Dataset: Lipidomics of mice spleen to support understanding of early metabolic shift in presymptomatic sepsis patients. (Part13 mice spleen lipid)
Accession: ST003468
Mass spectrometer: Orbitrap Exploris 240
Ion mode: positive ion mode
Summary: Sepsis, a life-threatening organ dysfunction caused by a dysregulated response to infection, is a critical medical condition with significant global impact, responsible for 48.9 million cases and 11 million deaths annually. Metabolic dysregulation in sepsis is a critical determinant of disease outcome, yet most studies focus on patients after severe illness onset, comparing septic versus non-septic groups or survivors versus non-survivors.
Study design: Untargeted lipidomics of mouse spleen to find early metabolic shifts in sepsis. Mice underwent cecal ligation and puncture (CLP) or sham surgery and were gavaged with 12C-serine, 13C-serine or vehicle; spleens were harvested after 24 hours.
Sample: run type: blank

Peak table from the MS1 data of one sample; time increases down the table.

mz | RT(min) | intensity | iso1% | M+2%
210.110 | 0.60 | 1.2e5 | - | -
231.120 | 0.60 | 1.1e5 | - | -
261.112 | 0.60 | 1.1e5 | - | -
297.217 | 0.60 | 7.9e4 | - | -
275.147 | 0.60 | 6.7e4 | - | -
272.945 | 0.60 | 5.5e4 | - | -
325.249 | 0.61 | 1.8e5 | 27 | -
220.935 | 0.61 | 1.6e5 | - | -
245.136 | 0.61 | 9.6e4 | - | -
237.110 | 0.61 | 5.1e4 | - | -
269.136 | 0.61 | 4.9e4 | - | -
367.238 | 0.62 | 1.9e5 | 26 | -
271.152 | 0.62 | 1.8e5 | - | -
486.867 | 0.62 | 1.2e5 | - | -
321.131 | 0.62 | 7.7e4 | - | -
287.147 | 0.62 | 7.6e4 | - | -
304.895 | 0.62 | 6.8e4 | - | -
249.170 | 0.62 | 6.8e4 | - | -
579.864 | 0.62 | 5.9e4 | - | -
223.132 | 0.62 | 4.9e4 | - | -
278.233 | 0.63 | 2.2e5 | - | -
350.892 | 0.63 | 2.0e5 | - | -
324.238 | 0.63 | 1.7e5 | - | -
418.880 | 0.63 | 1.3e5 | - | -
329.193 | 0.63 | 1.3e5 | - | -
262.219 | 0.63 | 1.2e5 | - | -
231.159 | 0.63 | 9.6e4 | - | -
263.164 | 0.63 | 8.8e4 | - | -
353.280 | 0.63 | 8.0e4 | - | -
246.206 | 0.63 | 7.7e4 | - | -
491.810 | 0.63 | 6.6e4 | - | -
279.158 | 0.63 | 6.5e4 | - | -
228.232 | 0.63 | 6.2e4 | - | -
237.148 | 0.63 | 5.9e4 | - | -
203.143 | 0.63 | 5.8e4 | - | -
466.176 | 0.63 | 5.6e4 | - | -
335.126 | 0.63 | 5.5e4 | - | -
1034.677 | 0.63 | 5.4e4 | - | -
255.158 | 0.63 | 5.4e4 | - | -
334.915 | 0.63 | 5.2e4 | - | -
